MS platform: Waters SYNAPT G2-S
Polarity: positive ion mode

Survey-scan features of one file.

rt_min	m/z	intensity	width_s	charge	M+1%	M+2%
9.31	177.113	3.4e2	28	-	-	-
9.31	138.055	3.4e2	76	-	-	-
9.31	290.075	3.4e2	53	-	-	-
9.31	282.280	2.6e2	48	-	-	-
9.31	336.837	2.6e2	107	-	-	-
9.31	360.363	2.5e2	44	-	-	-
9.37	333.277	1.3e3	20	-	-	-
9.37	230.248	1.2e3	43	-	-	-
9.37	239.089	1.1e3	36	-	-	-
9.37	282.221	9.9e2	56	-	-	-
9.37	233.078	8.4e2	40	-	-	-
9.37	236.167	8.0e2	56	-	-	-
9.37	441.296	7.7e2	32	-	-	-
9.37	185.115	7.6e2	81	-	-	-
9.37	329.245	7.1e2	13	-	-	-
9.37	293.173	7.0e2	53	-	-	-
9.37	622.470	6.3e2	23	-	-	-
9.37	561.394	5.6e2	28	-	-	-
9.37	317.135	5.6e2	56	-	-	-
9.37	114.091	5.6e2	64	-	-	-
9.37	250.178	5.5e2	87	-	-	-
9.37	229.104	4.6e2	116	-	-	-
9.37	291.157	3.9e2	84	-	-	-
9.37	241.104	3.8e2	40	-	-	-
9.37	300.883	3.5e2	56	-	-	-
9.37	104.071	3.5e2	99	-	-	-
9.37	225.111	3.4e2	28	-	-	-
9.37	329.230	3.3e2	99	-	-	-
9.37	295.186	3.2e2	61	-	-	-
9.37	308.207	3.1e2	136	-	-	-
9.37	664.515	2.9e2	31	-	-	-
9.37	258.822	2.9e2	40	-	-	-
9.37	605.387	2.8e2	32	-	-	-
9.37	354.894	2.7e2	87	-	-	-
9.37	165.101	2.7e2	60	-	-	-
9.37	349.184	2.4e2	68	-	-	-
9.37	245.078	1.9e2	28	-	-	-
9.44	166.085	1.0e3	72	-	-	-
9.44	199.181	1.0e3	112	-	-	-
9.44	319.260	7.0e2	25	-	-	-
9.44	375.213	6.7e2	49	-	-	-
9.44	185.889	6.5e2	35	-	-	-
9.44	273.095	6.4e2	88	-	-	-
9.44	226.158	4.9e2	64	-	-	-
9.44	702.861	4.7e2	156	-	-	-
9.44	391.284	3.6e2	28	-	-	-
9.44	610.181	3.3e2	123	-	-	-
9.44	338.341	3.3e2	53	-	-	-
9.44	289.125	3.2e2	92	-	-	-
9.44	299.110	2.8e2	25	-	-	-
9.44	268.852	2.7e2	41	-	-	-
9.44	351.252	2.6e2	61	-	-	-
9.44	188.130	2.6e2	59	-	-	-
9.50	536.163	1.5e3	12	-	-	-
9.50	557.094	1.1e3	12	-	-	-
9.50	200.863	8.9e2	68	-	-	-
9.50	242.847	6.8e2	92	-	-	-
9.50	224.030	6.7e2	84	-	-	-
9.50	558.093	6.5e2	12	-	-	-
9.50	294.938	5.9e2	44	-	-	-
9.50	388.850	5.8e2	44	-	-	-
9.50	128.954	5.1e2	64	-	-	-
9.50	268.850	4.8e2	64	-	-	-
9.50	261.146	4.4e2	32	-	-	-
9.50	136.022	4.3e2	67	-	-	-
9.50	634.874	4.1e2	61	-	-	-
9.50	361.242	3.8e2	48	-	-	-
9.50	624.846	3.5e2	134	-	-	-
9.50	182.895	3.1e2	115	-	-	-
9.50	175.034	3.1e2	52	-	-	-
9.50	153.103	2.9e2	28	-	-	-
9.50	556.859	2.8e2	167	-	-	-
9.50	243.941	2.8e2	56	-	-	-
9.50	217.081	2.3e2	84	-	-	-
9.50	231.098	1.9e2	36	-	-	-
9.58	256.264	1.5e3	20	-	-	-
9.58	360.243	1.3e3	255	-	-	-
9.58	243.121	1.1e3	128	-	-	-
9.58	575.412	1.1e3	23	-	-	-
9.58	315.178	9.3e2	246	-	-	-
9.58	285.130	6.4e2	52	-	-	-
9.58	339.250	5.3e2	36	-	-	-
9.58	241.179	5.0e2	23	-	-	-
9.58	232.897	4.4e2	76	-	-	-
9.58	329.192	3.8e2	116	-	-	-
9.58	221.163	3.5e2	84	-	-	-
9.58	436.857	3.2e2	96	-	-	-
9.58	279.157	3.1e2	88	-	-	-
9.58	770.846	3.0e2	36	-	-	-
9.58	291.192	2.9e2	116	-	-	-
9.58	326.379	2.8e2	44	-	-	-
9.58	214.253	2.7e2	72	-	-	-
9.58	265.143	2.2e2	40	-	-	-
9.58	172.112	2.2e2	39	-	-	-
9.64	282.278	1.2e3	20	-	-	-
9.64	114.066	1.2e3	123	-	-	-
9.64	446.886	6.1e2	115	-	-	-
9.64	335.255	5.2e2	25	-	-	-
9.64	167.079	4.1e2	67	-	-	-
9.64	692.835	3.5e2	100	-	-	-
9.64	277.141	2.4e2	56	-	-	-
9.64	329.197	2.3e2	43	-	-	-
9.64	660.798	2.1e2	23	-	-	-
9.70	261.131	1.2e3	250	-	-	-
9.70	252.876	1.1e3	131	-	-	-
9.70	174.128	1.0e3	95	-	-	-
9.70	373.219	5.0e2	33	-	-	-
9.70	310.835	4.0e2	112	-	-	-
9.70	359.206	3.8e2	33	-	-	-
9.70	277.105	3.7e2	36	-	-	-
9.70	252.122	3.4e2	16	-	-	-
9.70	164.106	3.2e2	44	-	-	-
9.70	369.260	2.9e2	28	-	-	-
9.70	422.878	2.4e2	28	-	-	-
9.70	182.190	2.2e2	56	-	-	-
9.70	309.166	1.8e2	31	-	-	-
9.77	257.136	1.4e3	246	-	-	-
9.77	207.111	7.7e2	155	-	-	-
9.77	383.276	7.4e2	33	-	-	-
9.77	353.267	6.0e2	24	-	-	-
9.77	287.147	4.4e2	119	-	-	-
9.77	313.162	4.2e2	111	-	-	-
9.77	429.313	3.3e2	32	-	-	-
9.77	190.134	3.2e2	202	-	-	-
9.77	138.092	2.7e2	56	-	-	-
9.77	263.125	2.4e2	39	-	-	-
9.77	166.134	2.2e2	39	-	-	-
9.77	504.843	1.7e2	39	-	-	-
9.83	271.188	1.1e3	103	-	-	-
9.83	166.084	8.5e2	116	-	-	-
9.83	331.209	8.1e2	186	-	-	-
9.83	343.131	7.8e2	28	-	-	-
9.83	146.981	7.1e2	88	-	-	-
9.83	317.120	6.6e2	56	-	-	-
9.83	127.087	2.8e2	44	-	-	-
9.83	175.098	2.8e2	127	-	-	-
9.91	320.864	8.7e2	89	-	-	-
9.91	498.900	4.8e2	68	-	-	-
9.91	349.270	4.1e2	28	-	-	-
9.91	368.871	3.7e2	172	-	-	-
9.91	259.092	2.9e2	52	-	-	-
9.91	263.161	2.5e2	44	-	-	-
9.91	786.821	2.3e2	20	-	-	-
9.91	589.427	2.0e2	23	-	-	-
9.97	164.119	4.6e2	72	-	-	-
9.97	192.138	3.9e2	119	-	-	-
9.97	316.180	3.5e2	41	-	-	-
9.97	447.100	3.1e2	20	-	-	-
9.97	153.069	2.5e2	31	-	-	-
9.97	685.202	2.2e2	36	-	-	-
10.05	745.591	1.0e3	20	1	22	-
10.05	771.612	6.3e2	20	-	-	-
10.05	327.100	6.2e2	15	-	-	-
10.05	251.125	5.2e2	44	-	-	-
10.05	377.207	3.0e2	28	-	-	-
10.05	272.190	2.8e2	72	-	-	-
10.05	761.570	2.7e2	41	-	-	-
10.05	171.063	2.6e2	134	-	-	-
10.05	351.155	2.1e2	41	-	-	-
10.05	175.083	2.0e2	20	-	-	-
10.05	577.367	1.5e2	32	-	-	-
10.05	685.433	1.5e2	24	-	-	-
10.10	245.100	9.4e2	258	-	-	-
10.10	293.172	4.8e2	31	-	-	-
10.10	385.233	4.1e2	24	-	-	-
10.10	163.123	4.1e2	36	-	-	-
10.10	379.114	3.2e2	20	-	-	-
10.10	221.075	3.0e2	52	-	-	-
10.10	299.146	2.8e2	35	-	-	-
10.10	338.108	2.4e2	52	-	-	-
10.10	329.157	2.4e2	28	-	-	-
10.10	382.314	1.7e2	31	-	-	-
10.16	378.899	7.4e2	144	-	-	-
10.16	227.126	5.1e2	36	-	-	-
10.16	245.137	5.0e2	163	-	-	-
10.16	304.299	4.4e2	108	-	-	-
10.16	165.049	2.1e2	64	-	-	-
10.16	295.150	1.3e2	20	-	-	-
10.24	495.338	1.6e3	13	-	-	-
10.24	284.294	6.4e2	28	-	-	-
10.24	153.114	4.7e2	67	-	-	-
10.24	139.087	3.7e2	123	-	-	-
10.24	684.199	2.9e2	52	-	-	-
10.24	124.075	2.6e2	32	-	-	-
10.24	760.821	2.5e2	183	-	-	-
10.24	650.850	1.8e2	36	-	-	-
10.24	323.182	1.6e2	28	-	-	-
10.24	228.269	1.6e2	47	-	-	-
10.24	234.894	1.6e2	36	-	-	-
10.29	242.925	1.3e3	144	-	-	-
10.29	174.082	1.1e3	250	-	-	-
10.29	174.938	3.8e2	87	-	-	-
10.29	149.107	3.3e2	95	-	-	-
10.29	103.076	2.8e2	119	-	-	-
10.29	219.110	1.5e2	21	-	-	-
10.37	221.114	3.4e2	59	-	-	-
10.37	242.845	3.1e2	28	-	-	-
10.37	277.105	2.9e2	182	-	-	-
10.37	258.138	2.8e2	36	-	-	-
10.37	310.912	2.5e2	111	-	-	-
